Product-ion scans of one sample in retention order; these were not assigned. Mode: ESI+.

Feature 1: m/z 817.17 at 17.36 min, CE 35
dominant (20-100%): 439.48, 445.45, 677.79, 682.61, 686.54, 687.17, 729.35, 743.33, 794.99
intermediate (5-20%): 285.06, 322.52, 340.28, 368.88, 428.97, 592.79, 613.11, 623.29, 734.61, 735.58, 794.12, 799.38, 800.74

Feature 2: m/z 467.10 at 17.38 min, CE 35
dominant (20-100%): 312.16, 334.05, 346.12, 369.96, 378.26, 448.61, 449.40, 457.92
intermediate (5-20%): 162.53, 168.33, 207.31, 261.06, 264.04, 274.24, 302.29, 349.15, 371.25, 387.28, 403.60, 422.36, 430.39, 438.75

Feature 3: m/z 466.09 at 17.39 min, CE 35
dominant (20-100%): 345.10, 368.87, 448.07
intermediate (5-20%): 207.13, 327.22, 385.19, 399.96, 447.27, 457.75
minor (0-5%): 170.21, 217.33, 224.02, 268.04, 285.27, 312.13, 357.12, 377.33, 389.96, 420.93, 445.28, 448.92, 451.59

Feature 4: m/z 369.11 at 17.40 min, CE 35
dominant (20-100%): 207.07
minor (0-5%): 130.16, 174.14, 249.13

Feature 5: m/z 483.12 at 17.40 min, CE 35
dominant (20-100%): 203.73, 362.27, 427.32, 438.91, 465.19
intermediate (5-20%): 207.85, 317.68, 320.33, 330.19, 353.73, 383.12, 385.61, 395.32, 408.22, 419.37, 437.20, 442.00, 446.69, 465.94
minor (0-5%): 192.07, 240.11, 439.59

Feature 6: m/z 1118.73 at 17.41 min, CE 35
dominant (20-100%): 667.38, 994.36, 1055.00

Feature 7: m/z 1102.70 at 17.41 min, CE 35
dominant (20-100%): 485.26, 486.31, 647.20, 648.32, 665.24, 666.27, 1044.46, 1084.45
intermediate (5-20%): 339.23, 504.22, 607.25, 608.32, 746.39, 891.49, 892.37, 970.38, 971.44, 989.44, 1043.49, 1083.55
minor (0-5%): 357.17, 391.34

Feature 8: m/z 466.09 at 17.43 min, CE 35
dominant (20-100%): 368.97, 448.73
intermediate (5-20%): 207.07, 303.43, 312.23, 345.03, 367.81, 388.11, 444.31, 447.00, 453.41, 456.65
minor (0-5%): 304.28, 352.11, 391.03, 399.49, 420.61

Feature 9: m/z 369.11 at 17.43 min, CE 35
dominant (20-100%): 207.04
intermediate (5-20%): 130.17
minor (0-5%): 174.10

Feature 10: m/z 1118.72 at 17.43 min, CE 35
dominant (20-100%): 632.48, 1100.83
intermediate (5-20%): 487.33, 729.61

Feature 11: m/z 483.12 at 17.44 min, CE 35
dominant (20-100%): 330.39, 354.04, 442.09, 464.82, 465.55
intermediate (5-20%): 251.35, 275.05, 320.83, 334.02, 342.20, 361.13, 362.18, 406.32, 408.18, 448.59, 449.27, 459.18, 459.79, 466.39
minor (0-5%): 257.78, 383.99, 401.85

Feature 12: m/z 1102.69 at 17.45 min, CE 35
dominant (20-100%): 485.27, 647.27, 665.26, 666.30, 1084.54
intermediate (5-20%): 339.14, 486.30, 607.22, 608.27, 648.35, 891.36, 892.45, 971.50, 1043.45, 1044.40, 1083.55
minor (0-5%): 504.22, 505.41, 746.45, 834.30, 893.35, 970.52

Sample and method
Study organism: Brassica oleracea var. capitata
Mass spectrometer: LTQ-FT (Thermo Fisher Scientific)
Sample: tissue: leaf; cultivar: YR Seisyun; organism: Brassica oleracea var. capitata; treatment: 0t compost
Dataset: Effect of compost for cabbage metabolites
